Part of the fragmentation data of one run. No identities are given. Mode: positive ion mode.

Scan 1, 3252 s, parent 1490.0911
758.6321 / 1.00
732.6266 / 0.72
942.7543 / 0.30
784.6431 / 0.30
706.6122 / 0.25
941.6895 / 0.24
759.7208 / 0.19
731.7245 / 0.16
746.7902 / 0.10
720.6161 / 0.08
1431.1515 / 0.07
772.6935 / 0.07
915.8053 / 0.06
798.7102 / 0.04
967.6459 / 0.04
773.4830 / 0.03
714.7465 / 0.03
771.7159 / 0.02

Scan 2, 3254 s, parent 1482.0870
767.7058 / 1.00
766.6571 / 0.98
717.6425 / 0.96
716.5276 / 0.95
748.6053 / 0.32
735.5162 / 0.29
736.6461 / 0.24
747.6506 / 0.24
780.6795 / 0.22
737.6584 / 0.16
781.6978 / 0.15
734.7284 / 0.15
749.6471 / 0.11
746.6912 / 0.10
950.6980 / 0.10
730.7019 / 0.10
1424.0386 / 0.08
750.5917 / 0.08
731.6698 / 0.07
934.8668 / 0.06
899.5753 / 0.06
792.6458 / 0.06
801.6569 / 0.05
476.3657 / 0.05
1465.3748 / 0.05
761.9246 / 0.05
721.6592 / 0.05
480.3987 / 0.04

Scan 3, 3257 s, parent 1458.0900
692.6510 / 1.00
766.6404 / 0.68
723.6227 / 0.38
780.7485 / 0.30
716.6512 / 0.20
949.7993 / 0.20
1399.2241 / 0.14
722.8123 / 0.13
693.6504 / 0.11
690.6741 / 0.09
641.3466 / 0.09
777.8314 / 0.09
1411.7290 / 0.09
735.6858 / 0.08
721.7515 / 0.07
720.5275 / 0.07
921.8893 / 0.06
1440.2921 / 0.06
736.4634 / 0.06
526.3932 / 0.05
991.8687 / 0.05
858.6877 / 0.05
904.5068 / 0.04
742.5442 / 0.03
931.8363 / 0.03
645.5009 / 0.03

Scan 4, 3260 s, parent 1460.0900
693.7584 / 1.00
692.5563 / 0.95
768.7614 / 0.70
694.7656 / 0.65
927.6758 / 0.33
742.6284 / 0.29
853.8260 / 0.28
718.6580 / 0.24
756.5216 / 0.23
782.8243 / 0.18
725.7107 / 0.15
754.7615 / 0.15
716.6454 / 0.14
1401.3293 / 0.14
744.4025 / 0.08
478.3243 / 0.07
767.7485 / 0.07
726.6877 / 0.05
732.7100 / 0.05

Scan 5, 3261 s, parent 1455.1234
735.6063 / 1.00
734.5914 / 0.91
720.6117 / 0.88
721.7053 / 0.87
719.7544 / 0.24
749.6931 / 0.17
748.5474 / 0.15
737.5715 / 0.13
1396.0952 / 0.10
736.6577 / 0.09
918.7128 / 0.09
904.6481 / 0.08
903.6760 / 0.08
917.6941 / 0.07
718.5842 / 0.05
920.6404 / 0.04
919.7567 / 0.04
722.7085 / 0.03
1198.7272 / 0.03
886.6040 / 0.03
750.8527 / 0.02

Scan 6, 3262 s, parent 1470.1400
735.6193 / 1.00
734.6323 / 0.61
736.5896 / 0.58
749.6189 / 0.15
750.6221 / 0.10
748.6284 / 0.09
1411.1376 / 0.06
918.6934 / 0.05
919.7406 / 0.05
917.7284 / 0.03

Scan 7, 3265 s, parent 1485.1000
751.6912 / 1.00
749.9697 / 0.48
735.5347 / 0.41
750.8656 / 0.41
718.5890 / 0.41
768.8370 / 0.40
767.6420 / 0.37
719.5574 / 0.34
1426.2761 / 0.33
734.5933 / 0.24
743.7721 / 0.22
766.6955 / 0.20
736.7896 / 0.20
716.5452 / 0.17
737.6460 / 0.17
692.7053 / 0.15
1112.4689 / 0.14
733.6799 / 0.13
1224.9838 / 0.12
781.6556 / 0.11
753.5511 / 0.11
717.7034 / 0.11
763.7870 / 0.10
1118.3813 / 0.09
935.0353 / 0.08
738.7759 / 0.08
747.6106 / 0.07
693.8745 / 0.07

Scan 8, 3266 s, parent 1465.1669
917.6709 / 1.00
734.6281 / 0.73
731.6703 / 0.57
748.6641 / 0.09
745.8130 / 0.03
918.4077 / 0.03
858.6880 / 0.02

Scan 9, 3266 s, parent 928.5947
910.7330 / 1.00
868.5752 / 0.36
734.5732 / 0.23
484.6674 / 0.23
502.3213 / 0.20
581.7483 / 0.20
710.4113 / 0.20
628.7635 / 0.16
597.5973 / 0.16
768.4701 / 0.16
660.5815 / 0.15
557.7391 / 0.14
745.8574 / 0.14
853.8970 / 0.14
504.5089 / 0.14
326.3138 / 0.14
805.6565 / 0.13
901.7771 / 0.13
869.1926 / 0.13
579.6749 / 0.13
892.7375 / 0.12
383.3334 / 0.12
551.6797 / 0.12
896.4524 / 0.12
733.6656 / 0.12
836.5907 / 0.12
616.7886 / 0.11
296.1443 / 0.11

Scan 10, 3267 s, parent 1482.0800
747.7789 / 1.00
748.7113 / 0.90
735.7191 / 0.83
734.7720 / 0.63
736.7708 / 0.47
746.6245 / 0.35
749.7305 / 0.18
761.6586 / 0.17
750.7554 / 0.11
1423.1891 / 0.11
716.6696 / 0.08
766.6671 / 0.08
929.4073 / 0.06
917.6996 / 0.06
762.5880 / 0.06
931.7067 / 0.04
858.8522 / 0.04
1114.5255 / 0.03
918.8099 / 0.03
930.7217 / 0.03
806.7893 / 0.02
730.6628 / 0.02
564.6200 / 0.02
764.4828 / 0.02
919.7990 / 0.02
768.0446 / 0.02

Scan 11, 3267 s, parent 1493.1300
759.6465 / 1.00
758.6398 / 0.94
735.6268 / 0.80
734.6201 / 0.79
757.6372 / 0.19
749.7249 / 0.15
773.7107 / 0.15
772.6420 / 0.13
748.6818 / 0.12
1434.1643 / 0.11
942.7452 / 0.08
756.7209 / 0.07
941.6902 / 0.06
918.7466 / 0.06
917.8158 / 0.05
574.6304 / 0.03
698.6663 / 0.03
760.6328 / 0.02
736.5621 / 0.02

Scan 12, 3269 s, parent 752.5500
184.0732 / 1.00
388.2950 / 0.21
389.2948 / 0.15
185.0773 / 0.12
387.2909 / 0.08
362.2805 / 0.08
365.2668 / 0.07
186.0770 / 0.07
478.3288 / 0.06
361.2670 / 0.06
210.1247 / 0.05
174.0630 / 0.05
705.2063 / 0.05
747.8777 / 0.05
390.2735 / 0.04
460.4424 / 0.04
454.9829 / 0.04
701.4427 / 0.04
92.8692 / 0.04
136.1173 / 0.04
285.1111 / 0.04
91.0940 / 0.04

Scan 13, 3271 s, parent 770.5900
184.0313 / 1.00
727.5487 / 0.29
185.0192 / 0.29
711.6252 / 0.14
186.0294 / 0.10
629.5899 / 0.08
647.6378 / 0.04
710.5393 / 0.03

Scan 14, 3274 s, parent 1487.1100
1120.7089 / 1.00
753.6893 / 0.66
756.6122 / 0.66
694.5892 / 0.39
751.8553 / 0.13
1212.8726 / 0.09
697.6033 / 0.09
570.7191 / 0.08
735.8412 / 0.07
730.7947 / 0.07
1128.3223 / 0.07
752.7502 / 0.06
748.8250 / 0.06
768.9312 / 0.06
1122.1376 / 0.05
749.8891 / 0.05
769.9503 / 0.05
1119.3790 / 0.04
754.7181 / 0.03
736.6077 / 0.03
951.5564 / 0.03
777.6425 / 0.02
1469.0109 / 0.02
783.6790 / 0.02
718.7174 / 0.02

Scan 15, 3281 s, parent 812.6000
184.0215 / 1.00
184.9897 / 0.24
627.5895 / 0.11
186.0113 / 0.05
262.0291 / 0.05
753.5724 / 0.03

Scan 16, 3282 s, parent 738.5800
184.0732 / 1.00
186.0776 / 0.48
185.0769 / 0.43
187.0811 / 0.11
124.9997 / 0.04
118.0499 / 0.03

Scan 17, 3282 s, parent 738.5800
184.0170 / 1.00
186.0240 / 0.53
185.0023 / 0.49
186.9825 / 0.16
679.5944 / 0.11
188.0307 / 0.04

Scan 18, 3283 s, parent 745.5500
184.0198 / 1.00
686.4811 / 0.74
562.5579 / 0.21
478.3350 / 0.17
604.5592 / 0.16
185.0163 / 0.15
745.5515 / 0.04
727.5327 / 0.04
703.5269 / 0.04
577.6309 / 0.03
186.0421 / 0.03
621.5562 / 0.03
602.6462 / 0.02
687.2881 / 0.02
479.4070 / 0.02

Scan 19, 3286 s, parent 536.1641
299.0619 / 1.00
281.0513 / 0.79
149.0449 / 0.71
344.9763 / 0.38
167.0553 / 0.15
221.0843 / 0.13
225.0429 / 0.11
326.9656 / 0.11
359.0285 / 0.10
415.0366 / 0.09
341.0182 / 0.08
223.0633 / 0.08
239.0947 / 0.07
147.0657 / 0.06
283.0306 / 0.04
184.0732 / 0.04
355.0688 / 0.02

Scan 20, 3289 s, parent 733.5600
184.0553 / 1.00
185.0858 / 0.14
592.7584 / 0.02

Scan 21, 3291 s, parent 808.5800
183.9656 / 1.00
748.5370 / 0.21
749.5286 / 0.19
750.5881 / 0.09
790.5748 / 0.06
624.5697 / 0.05
667.5417 / 0.05
623.5660 / 0.04
184.9909 / 0.03
625.6293 / 0.03
685.4287 / 0.02

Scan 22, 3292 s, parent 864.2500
679.6428 / 1.00
782.6566 / 0.53
429.1156 / 0.33
846.7843 / 0.32
804.6881 / 0.30
805.6406 / 0.21
184.1013 / 0.20
373.1026 / 0.19
846.0487 / 0.18
848.0067 / 0.17
431.2045 / 0.15
371.1512 / 0.15
445.1182 / 0.14
734.6818 / 0.14
356.2320 / 0.12
447.2135 / 0.12
678.5798 / 0.12
806.7059 / 0.11
800.8744 / 0.10
491.3058 / 0.09
759.2921 / 0.09
777.5598 / 0.09
681.7549 / 0.09
788.4830 / 0.09
341.0518 / 0.09
787.2943 / 0.09
829.3906 / 0.08
776.7512 / 0.08

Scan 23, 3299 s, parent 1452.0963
718.5614 / 1.00
719.6715 / 0.92
734.6604 / 0.54
735.5560 / 0.51
918.7123 / 0.11
749.6639 / 0.11
732.5969 / 0.10
733.7207 / 0.10
1394.0494 / 0.09
917.8527 / 0.08
748.6399 / 0.08
736.7177 / 0.06
717.5112 / 0.04
902.7675 / 0.03
804.6741 / 0.03
692.6621 / 0.02
720.4566 / 0.02
901.6724 / 0.02

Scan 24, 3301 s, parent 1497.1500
762.5826 / 1.00
735.5970 / 0.93
761.6198 / 0.88
736.5892 / 0.83
734.5861 / 0.46
763.7086 / 0.42
760.6111 / 0.41
737.6011 / 0.40
1130.0420 / 0.24
749.6785 / 0.18
776.6841 / 0.15
750.6978 / 0.13
1438.1405 / 0.12
775.6398 / 0.10
748.6176 / 0.10
777.6716 / 0.09
945.6941 / 0.08
751.6604 / 0.06
920.7422 / 0.06
946.7406 / 0.05
944.6914 / 0.05
919.7466 / 0.05
918.6771 / 0.05
774.6719 / 0.04
1130.9608 / 0.04
478.4786 / 0.04
917.8340 / 0.03
1001.5875 / 0.03

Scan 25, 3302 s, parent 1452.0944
718.6365 / 1.00
734.6945 / 0.60
748.6525 / 0.16
732.6434 / 0.09
917.6813 / 0.09
1393.2899 / 0.07
717.8483 / 0.07
735.8470 / 0.04
902.5419 / 0.03
901.9153 / 0.03
750.7102 / 0.03
719.6505 / 0.02

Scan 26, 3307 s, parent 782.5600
184.0732 / 1.00
599.5005 / 0.52
146.9818 / 0.46
723.4934 / 0.33
782.5655 / 0.21
577.5186 / 0.20
600.5048 / 0.08
724.4988 / 0.06
578.5223 / 0.03

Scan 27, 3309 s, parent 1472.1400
184.0731 / 1.00
185.0768 / 0.22
186.0774 / 0.11
124.9997 / 0.05

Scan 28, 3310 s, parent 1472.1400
736.5986 / 1.00
735.6309 / 0.76
737.5969 / 0.75
734.6329 / 0.26
738.5901 / 0.26
750.6815 / 0.14
751.6972 / 0.12
749.6344 / 0.11
1413.2228 / 0.08
919.6802 / 0.05
920.7584 / 0.05
748.6912 / 0.04
752.6238 / 0.03
918.7970 / 0.03
921.7323 / 0.03

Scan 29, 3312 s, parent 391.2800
148.9870 / 1.00
279.0994 / 1.00
113.0620 / 0.39
166.9686 / 0.20
261.0787 / 0.17
293.3293 / 0.12
71.0910 / 0.12
373.3147 / 0.09

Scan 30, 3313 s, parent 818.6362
760.6117 / 1.00
677.5857 / 0.87
184.0237 / 0.12
759.5968 / 0.08
633.6806 / 0.08
758.6127 / 0.07
800.5051 / 0.06
761.3557 / 0.03
562.3139 / 0.02

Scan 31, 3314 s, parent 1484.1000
750.6787 / 1.00
749.7045 / 0.65
748.6885 / 0.32
734.6255 / 0.28
1425.0963 / 0.18
763.7074 / 0.18
1232.0363 / 0.14
1230.0759 / 0.14
736.7498 / 0.12
735.7667 / 0.11
761.8244 / 0.10
1423.9204 / 0.09
724.3801 / 0.09
920.1096 / 0.09
1367.0490 / 0.09
1215.0765 / 0.07
1119.1406 / 0.06
764.8558 / 0.06
747.5394 / 0.05
893.6152 / 0.05
834.6543 / 0.05
903.1661 / 0.04
759.8182 / 0.03
1466.4221 / 0.02
705.7524 / 0.02

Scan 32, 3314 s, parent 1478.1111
744.6530 / 1.00
734.6255 / 0.59
718.6283 / 0.23
760.6814 / 0.12
748.6964 / 0.11
917.7715 / 0.08
758.6979 / 0.08
1419.1616 / 0.06
927.8402 / 0.05
743.6798 / 0.05
735.6011 / 0.04
745.7851 / 0.03
736.7179 / 0.02
774.7365 / 0.02

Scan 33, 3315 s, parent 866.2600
817.2634 / 1.00
355.0786 / 0.50
357.0509 / 0.36
356.0582 / 0.30
816.5807 / 0.26
831.2644 / 0.25
505.1118 / 0.21
447.2128 / 0.13
579.1636 / 0.12
445.1606 / 0.12
503.0901 / 0.11
431.1578 / 0.11
371.0832 / 0.11
429.1089 / 0.11
373.1151 / 0.09
281.0113 / 0.08
504.1446 / 0.08
430.1450 / 0.07
446.1608 / 0.07
341.0917 / 0.06
578.2230 / 0.06
521.1791 / 0.05
815.5509 / 0.05
372.0945 / 0.05
282.0175 / 0.04
266.9787 / 0.04
783.6403 / 0.04
577.1945 / 0.04

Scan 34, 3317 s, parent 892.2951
355.0507 / 1.00
815.2228 / 0.40
503.2166 / 0.25
429.1766 / 0.23
445.1144 / 0.20
829.2614 / 0.16
281.0450 / 0.15
371.1367 / 0.15
577.1204 / 0.15
340.9686 / 0.11
267.0223 / 0.08
519.2917 / 0.08
814.1188 / 0.03
874.6434 / 0.02
356.0062 / 0.02

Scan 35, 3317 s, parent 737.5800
184.0732 / 1.00
185.0769 / 0.35
186.0776 / 0.27
187.0809 / 0.04
124.9998 / 0.03

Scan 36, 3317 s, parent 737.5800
183.9888 / 1.00
185.0015 / 0.42
186.0071 / 0.31
186.9705 / 0.04

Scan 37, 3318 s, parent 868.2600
819.1992 / 1.00
357.0591 / 0.33
833.2603 / 0.31
355.0850 / 0.21
818.2056 / 0.21
356.0826 / 0.18
358.0533 / 0.14
505.1254 / 0.12
447.1686 / 0.11
373.1420 / 0.10
507.2130 / 0.10
431.1230 / 0.09
581.1678 / 0.07
359.1299 / 0.07
506.2574 / 0.06
521.1769 / 0.06
433.1888 / 0.06
449.1766 / 0.05
580.3135 / 0.05
430.1103 / 0.05
432.0893 / 0.04
282.0626 / 0.04
579.2532 / 0.04
504.1046 / 0.04
803.2841 / 0.04
502.9330 / 0.04
343.0173 / 0.04
281.0548 / 0.04

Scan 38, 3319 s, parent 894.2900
354.9904 / 1.00
817.1639 / 0.81
357.0934 / 0.74
355.9874 / 0.67
831.3013 / 0.35
503.1713 / 0.29
431.1311 / 0.23
445.1443 / 0.17
373.0867 / 0.16
280.9933 / 0.15
505.1015 / 0.14
504.1920 / 0.14
816.2643 / 0.13
429.0949 / 0.13
371.0945 / 0.13
519.2830 / 0.12
446.2317 / 0.12
430.0725 / 0.11
800.9537 / 0.11
341.0828 / 0.10
579.0911 / 0.10
282.9898 / 0.09
447.0615 / 0.08
267.0354 / 0.08
342.0087 / 0.07
417.0846 / 0.06
268.9155 / 0.06
521.2943 / 0.06

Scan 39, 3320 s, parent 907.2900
888.7450 / 1.00
430.2930 / 0.95
429.1723 / 0.89
889.4801 / 0.83
356.1204 / 0.82
848.8909 / 0.76
776.1302 / 0.74
640.1370 / 0.73
847.6453 / 0.70
609.5776 / 0.70
890.9371 / 0.64
355.1898 / 0.57
505.9966 / 0.49
311.1526 / 0.46
340.9817 / 0.40
705.5708 / 0.40
623.4131 / 0.37
636.5986 / 0.36
898.3716 / 0.35
720.6245 / 0.31
843.9592 / 0.30
716.6152 / 0.28
770.3696 / 0.26
480.2478 / 0.26
431.3877 / 0.26
646.6577 / 0.25
846.4547 / 0.24
539.3699 / 0.23

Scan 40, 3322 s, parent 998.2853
963.2682 / 1.00
355.0864 / 0.39
503.1816 / 0.35
429.1249 / 0.32
371.1752 / 0.23
341.0565 / 0.16
281.0444 / 0.15
445.1269 / 0.15
962.0023 / 0.10
519.1149 / 0.09
325.0069 / 0.04
651.1541 / 0.04
725.1715 / 0.04
415.1936 / 0.04
741.3872 / 0.03
267.0779 / 0.03
939.6935 / 0.03
947.1490 / 0.03
428.3742 / 0.03
269.0148 / 0.03
739.9225 / 0.02
355.8677 / 0.02
869.8265 / 0.02
577.3085 / 0.02

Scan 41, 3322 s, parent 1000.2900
965.1807 / 1.00
429.1270 / 0.28
505.2007 / 0.22
963.8912 / 0.18
431.0458 / 0.17
727.2794 / 0.14
445.1833 / 0.13
504.1818 / 0.11
430.1266 / 0.11
355.2195 / 0.10
965.8158 / 0.09
356.2211 / 0.08
373.1450 / 0.08
267.0370 / 0.07
283.1101 / 0.06
341.0658 / 0.06
357.0573 / 0.05
503.4192 / 0.05
948.5453 / 0.05
281.0705 / 0.05
372.2030 / 0.05
342.0317 / 0.05
371.1454 / 0.04
447.1767 / 0.04
521.2307 / 0.04
726.1479 / 0.04
282.1064 / 0.03
519.1464 / 0.03

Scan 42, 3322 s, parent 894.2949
819.3312 / 1.00
356.0635 / 0.52
357.0993 / 0.30
358.1413 / 0.28
355.1537 / 0.26
507.1305 / 0.20
818.6956 / 0.20
505.1339 / 0.17
837.7053 / 0.15
281.1424 / 0.14
506.1819 / 0.12
446.0895 / 0.12
433.0110 / 0.11
833.4154 / 0.08
836.8221 / 0.08
345.0269 / 0.08
750.4241 / 0.08
342.0026 / 0.07
817.0576 / 0.07
609.1885 / 0.07
269.2812 / 0.07
359.0978 / 0.07
503.1041 / 0.06
431.3331 / 0.06
711.6877 / 0.06
578.1094 / 0.06
445.2464 / 0.05
729.6082 / 0.05

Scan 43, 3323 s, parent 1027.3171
965.2347 / 1.00
505.1952 / 0.90
503.1962 / 0.80
429.1871 / 0.79
355.0046 / 0.68
430.0918 / 0.48
445.3021 / 0.44
431.1836 / 0.43
371.0975 / 0.37
504.0211 / 0.34
357.1349 / 0.30
356.1052 / 0.27
373.1032 / 0.25
281.0218 / 0.24
341.0970 / 0.21
372.2307 / 0.20
447.1806 / 0.20
325.0502 / 0.19
282.1336 / 0.18
327.1808 / 0.16
343.0201 / 0.16
446.2715 / 0.15
969.7982 / 0.12
1011.1179 / 0.11
963.4172 / 0.10
267.1663 / 0.09
266.0185 / 0.08
712.5931 / 0.08

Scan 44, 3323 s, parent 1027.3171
429.0601 / 1.00
430.1390 / 0.72
964.3507 / 0.66
503.0582 / 0.60
504.1665 / 0.51
281.0482 / 0.49
355.0674 / 0.43
356.1739 / 0.29
371.2246 / 0.27
446.0635 / 0.27
445.1520 / 0.25
282.0387 / 0.18
341.0443 / 0.17
963.6898 / 0.14
267.0031 / 0.11
342.0628 / 0.10
372.1565 / 0.07
726.2677 / 0.07
325.1026 / 0.06
890.6770 / 0.06
265.0157 / 0.05
968.1434 / 0.05
652.1583 / 0.04
326.1089 / 0.04
519.1656 / 0.04
431.0838 / 0.04
594.3411 / 0.04
267.9541 / 0.03

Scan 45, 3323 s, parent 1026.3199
429.0818 / 1.00
355.0398 / 0.75
503.1102 / 0.74
963.1417 / 0.43
371.0616 / 0.35
281.0452 / 0.35
445.1234 / 0.30
340.9784 / 0.26
266.9515 / 0.16
519.1850 / 0.09
429.9824 / 0.07
947.2771 / 0.05
593.2306 / 0.05
248.9239 / 0.04
324.9932 / 0.04
250.9350 / 0.04
651.2205 / 0.04
741.2438 / 0.04
415.0349 / 0.04
725.2776 / 0.03
222.9772 / 0.03
355.9573 / 0.03
784.6750 / 0.02
1008.0406 / 0.02
504.4410 / 0.02

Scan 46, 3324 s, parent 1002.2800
967.3595 / 1.00
966.6154 / 0.23
507.1656 / 0.14
357.1998 / 0.14
505.1423 / 0.13
503.3167 / 0.09
283.0414 / 0.08
431.1506 / 0.08
432.1981 / 0.08
433.1304 / 0.07
356.0559 / 0.07
374.0813 / 0.06
267.1112 / 0.06
760.7113 / 0.06
521.2115 / 0.06
372.1137 / 0.05
504.1676 / 0.05
371.1683 / 0.05
282.1381 / 0.05
654.6138 / 0.05
430.0526 / 0.05
341.1033 / 0.05
447.2670 / 0.04
429.3194 / 0.04
342.1050 / 0.04
328.0180 / 0.04
729.1873 / 0.04
355.1986 / 0.04

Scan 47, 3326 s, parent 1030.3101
431.2545 / 1.00
505.0781 / 0.96
507.3250 / 0.67
967.2485 / 0.60
429.2031 / 0.60
283.0459 / 0.57
506.1945 / 0.55
355.2137 / 0.44
433.0663 / 0.43
356.1672 / 0.38
966.4310 / 0.37
357.3159 / 0.32
281.9847 / 0.31
281.0046 / 0.31
372.1164 / 0.31
432.1034 / 0.31
1012.6255 / 0.27
341.1125 / 0.24
343.0636 / 0.24
446.2459 / 0.22
430.1248 / 0.22
503.2027 / 0.21
373.1066 / 0.21
504.1352 / 0.20
445.2043 / 0.20
374.0643 / 0.19
345.0693 / 0.18
447.1935 / 0.17

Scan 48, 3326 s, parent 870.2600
821.0952 / 1.00
357.0327 / 0.30
835.2311 / 0.28
359.0408 / 0.22
358.0360 / 0.21
356.0401 / 0.14
507.0893 / 0.13
355.0518 / 0.10
433.1340 / 0.10
360.0753 / 0.10
448.1819 / 0.09
581.1687 / 0.09
449.1334 / 0.07
819.7118 / 0.07
447.1541 / 0.06
432.1918 / 0.06
374.0828 / 0.05
373.1152 / 0.05
431.1337 / 0.05
506.0829 / 0.05
583.1943 / 0.05
282.9980 / 0.04
508.1767 / 0.04
375.1402 / 0.04
361.1107 / 0.04
505.0897 / 0.04
509.2106 / 0.03
281.0129 / 0.03

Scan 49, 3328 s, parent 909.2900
649.6651 / 1.00
283.1507 / 0.79
849.6416 / 0.64
850.6904 / 0.38
356.1278 / 0.37
890.8080 / 0.28
875.9550 / 0.27
431.1320 / 0.26
506.3223 / 0.22
816.5121 / 0.19
429.1850 / 0.19
281.1492 / 0.19
764.7544 / 0.19
720.7750 / 0.18
892.1290 / 0.17
723.5790 / 0.17
756.8342 / 0.17
832.2592 / 0.16
430.2284 / 0.16
760.9502 / 0.15
341.1146 / 0.15
339.1643 / 0.15
590.8110 / 0.15
864.5391 / 0.15
355.0903 / 0.14
873.0493 / 0.14
874.0348 / 0.13
750.6914 / 0.13

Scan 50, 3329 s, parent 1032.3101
431.1376 / 1.00
507.1352 / 0.85
429.1047 / 0.78
969.2412 / 0.72
373.1785 / 0.66
357.0021 / 0.58
506.3166 / 0.53
432.2153 / 0.51
968.5933 / 0.46
283.1999 / 0.42
358.2525 / 0.38
505.2179 / 0.38
359.1433 / 0.37
342.9414 / 0.37
508.2389 / 0.36
509.0841 / 0.34
433.0903 / 0.32
285.1231 / 0.31
1023.3160 / 0.29
355.0280 / 0.27
1014.0848 / 0.27
973.0042 / 0.26
952.6069 / 0.26
280.9826 / 0.25
371.0398 / 0.24
449.3180 / 0.24
356.1027 / 0.24
496.5260 / 0.24

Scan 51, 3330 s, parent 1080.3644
962.7676 / 1.00
1064.0681 / 0.84
773.4385 / 0.67
643.4637 / 0.46
1020.8705 / 0.43
790.5277 / 0.43
430.2339 / 0.37
1051.3395 / 0.31
967.9249 / 0.30
900.7904 / 0.29
812.6969 / 0.29
1021.6350 / 0.28
597.9935 / 0.26
1039.4869 / 0.26
810.8738 / 0.24
341.4008 / 0.24
767.6193 / 0.23
558.7629 / 0.22
480.6567 / 0.21
743.3729 / 0.20
1062.5604 / 0.19
495.9695 / 0.19
576.5050 / 0.19
318.1339 / 0.18
760.8666 / 0.18
498.2601 / 0.18
479.5517 / 0.17
953.9646 / 0.17

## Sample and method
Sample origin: Mus musculus
Mass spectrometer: LTQ Orbitrap Velos
Preparation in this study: MPLEx chloroform/methanol extraction of homogenized lung; lipid (organic) phase analyzed by LC-MS/MS on LTQ Orbitrap Velos, positive mode.
Method: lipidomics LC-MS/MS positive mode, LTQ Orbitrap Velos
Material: lung
Time: 2 days
Project: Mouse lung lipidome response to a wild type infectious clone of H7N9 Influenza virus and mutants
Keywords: omics, lipidomics, H7N9
